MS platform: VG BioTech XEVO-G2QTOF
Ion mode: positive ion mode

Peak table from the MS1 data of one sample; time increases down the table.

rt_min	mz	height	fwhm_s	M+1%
5.82	1120.985	2.3e2	8	-
5.82	736.295	2.2e2	14	-
5.85	623.191	5.1e2	12	-
5.85	363.124	4.1e2	14	-
5.85	1136.445	3.4e2	9	-
5.85	141.091	1.8e2	20	-
5.85	992.532	1.8e2	14	-
5.90	1074.539	7.9e2	9	-
5.90	267.173	5.6e2	9	-
5.93	535.292	4.4e2	10	-
5.93	532.332	3.7e2	15	-
5.95	279.228	7.4e2	12	-
5.95	269.225	4.5e2	18	-
5.95	501.245	3.9e2	9	-
5.95	457.294	1.5e2	9	-
5.97	265.152	3.1e2	5	-
5.97	127.040	2.9e2	22	-
5.97	583.208	1.8e2	9	-
5.97	159.117	1.7e2	13	-
5.97	235.174	1.6e2	5	-
5.98	703.328	3.4e2	9	-
5.98	221.188	2.2e2	10	-
5.98	503.261	2.1e2	10	-
5.98	161.130	2.0e2	12	-
5.98	201.158	2.0e2	10	-
6.02	381.140	4.9e2	6	-
6.02	442.302	4.2e2	8	25
6.02	287.237	3.5e2	10	-
6.02	440.296	2.3e2	8	-
6.02	407.287	1.9e2	8	-
6.02	765.375	1.8e2	11	-
6.02	149.928	1.3e2	13	-
6.03	1087.472	6.3e2	9	-
6.03	531.219	5.1e2	7	-
6.03	587.328	3.5e2	9	-
6.03	1027.480	2.6e2	5	-
6.03	1104.580	2.4e2	6	-
6.03	550.328	2.3e2	8	-
6.03	583.232	2.0e2	8	-
6.03	109.063	1.9e2	7	-
6.03	534.300	1.9e2	5	-
6.03	190.959	1.8e2	9	-
6.05	546.306	6.2e2	11	-
6.05	521.291	5.9e2	5	-
6.05	533.219	5.8e2	16	-
6.05	1045.475	4.0e2	5	-
6.05	263.145	3.3e2	7	-
6.05	217.121	3.0e2	5	-
6.05	175.109	2.6e2	7	-
6.05	292.612	1.4e2	7	-
6.07	523.219	3.1e2	8	-
6.07	127.037	2.7e2	8	-
6.07	135.116	2.2e2	9	-
6.09	453.267	4.9e2	5	-
6.09	546.293	2.3e2	9	-
6.09	713.311	2.2e2	5	-
6.09	707.373	1.8e2	10	-
6.11	501.248	3.2e2	5	-
6.11	558.280	2.5e2	12	-
6.11	128.950	2.0e2	15	-
6.11	188.955	1.3e2	8	-
6.14	989.521	6.3e2	7	43
6.14	265.159	5.4e2	9	-
6.14	530.311	5.0e2	8	-
6.14	525.226	4.1e2	6	-
6.14	171.079	3.6e2	10	-
6.14	219.174	3.4e2	7	-
6.14	110.019	2.8e2	11	-
6.14	158.004	2.4e2	11	-
6.14	465.228	2.1e2	12	-
6.14	186.957	1.7e2	10	-
6.14	139.987	1.7e2	12	-
6.14	534.213	1.6e2	9	-
6.14	285.190	1.5e2	9	-
6.15	202.167	3.0e2	8	-
6.15	237.184	2.3e2	6	-
6.15	171.147	1.7e2	11	-
6.15	135.080	1.7e2	4	-
6.16	571.339	1.5e2	6	-
6.18	487.269	5.7e2	8	-
6.18	433.219	3.0e2	7	-
6.18	689.372	2.6e2	11	-
6.18	153.092	2.2e2	4	-
6.18	525.197	2.0e2	16	-
6.20	531.259	5.4e2	3	-
6.20	379.334	5.2e2	3	-
6.20	687.331	3.7e2	5	-
6.20	645.398	3.2e2	3	-
6.20	583.220	2.3e2	12	-
6.20	381.135	2.2e2	12	-
6.20	605.196	2.1e2	3	-
6.20	528.298	1.5e2	10	-
6.21	689.343	7.0e2	10	-
6.21	1055.499	6.9e2	10	-
6.21	419.253	5.2e2	9	-
6.21	437.276	5.2e2	10	-
6.21	518.232	4.1e2	6	-
6.21	553.249	3.5e2	9	-
6.21	533.209	3.0e2	8	-
6.21	123.115	2.0e2	10	-
6.21	255.212	1.8e2	4	-
6.21	503.275	1.6e2	11	-
6.21	687.309	1.5e2	10	-
6.21	1019.468	1.4e2	7	-
6.21	270.229	1.4e2	9	-
6.21	159.118	1.3e2	13	-
6.23	1039.508	7.9e2	5	-
6.23	467.246	7.8e2	8	-
6.23	1139.475	7.4e2	5	-
6.23	436.257	6.1e2	7	-
6.23	1057.545	5.7e2	6	-
6.23	1055.520	4.9e2	8	-
6.23	367.159	4.4e2	6	-
6.23	1037.475	3.9e2	7	-
6.23	1073.515	3.5e2	8	-
6.23	107.086	2.9e2	9	-
6.23	515.203	2.7e2	5	-
6.23	151.075	2.0e2	10	-
6.23	1054.477	1.9e2	6	-
6.23	455.290	1.9e2	10	-
6.23	1003.484	1.7e2	5	-
6.27	287.237	6.5e2	8	-
6.27	417.240	6.0e2	7	-
6.27	436.248	3.9e2	8	-
6.27	607.200	3.4e2	5	-
6.27	472.289	2.5e2	6	-
6.27	411.323	2.3e2	7	-
6.27	231.048	2.3e2	10	-
6.27	433.223	1.7e2	5	-
6.27	90.506	1.7e2	15	-
6.27	149.130	1.7e2	10	-
6.27	277.213	1.3e2	8	-
6.29	565.221	2.2e2	15	-
6.29	173.132	2.0e2	9	-
6.29	187.150	1.9e2	8	-
6.30	261.227	3.7e2	3	-
6.30	363.117	2.7e2	5	-
6.30	379.123	2.6e2	3	-
6.30	535.295	2.6e2	10	-
6.30	221.192	2.5e2	5	-
6.30	1104.842	1.9e2	6	-
6.30	255.171	1.7e2	6	-
6.30	205.202	1.7e2	9	-
6.30	113.095	1.6e2	7	-
6.30	223.988	1.3e2	9	-
6.31	363.126	7.0e2	5	-
6.31	531.201	3.7e2	8	-
6.31	483.224	2.4e2	14	-
6.31	588.332	2.1e2	2	-
6.31	487.177	1.5e2	3	-
6.31	609.271	1.5e2	7	-
6.32	505.189	7.2e2	5	35
6.32	547.193	3.5e2	3	-
6.32	469.271	2.9e2	6	-
6.32	584.244	2.1e2	8	-
6.32	423.293	5.6e2	10	38
6.32	455.270	2.9e2	5	-
6.32	607.218	1.8e2	3	-
6.32	263.149	1.4e2	5	-
6.32	535.331	1.3e2	10	-
6.34	506.306	5.5e2	8	-
6.34	295.231	3.4e2	12	-
6.34	509.181	3.1e2	6	-
6.34	204.183	2.2e2	8	-
6.34	130.007	1.8e2	22	-
6.34	223.204	1.6e2	7	-
6.34	568.238	1.4e2	3	-
6.35	534.342	8.8e2	8	-
6.35	201.164	3.9e2	5	-
6.35	1022.617	3.1e2	7	-
6.35	467.231	2.8e2	9	-
6.35	163.041	2.5e2	11	-
6.35	187.096	2.1e2	5	-
6.35	111.522	1.9e2	29	-
6.35	677.248	1.7e2	7	-
6.35	141.090	1.7e2	6	-
6.35	235.167	1.5e2	5	-
6.36	615.306	2.8e2	6	-
6.36	170.085	2.4e2	6	-
6.36	190.958	1.4e2	7	-
6.40	975.528	7.3e2	5	-
6.40	323.199	7.0e2	4	-
6.40	249.162	3.5e2	7	-
6.40	648.327	3.5e2	8	-
6.40	991.568	2.5e2	5	-
6.40	295.210	2.2e2	6	-
6.40	535.290	1.5e2	11	-
6.42	532.330	8.6e2	7	-
6.42	525.222	8.4e2	4	-
6.42	533.211	3.0e2	9	-
6.42	991.540	2.2e2	8	-
6.42	309.184	1.6e2	9	-
6.42	417.251	1.5e2	9	-
6.43	533.222	6.7e2	7	-
6.43	287.237	3.4e2	4	-
6.43	436.264	3.3e2	8	-
6.43	147.930	1.5e2	10	-
6.43	121.066	1.5e2	7	-
6.43	130.048	1.4e2	12	-
6.43	223.170	1.4e2	6	-
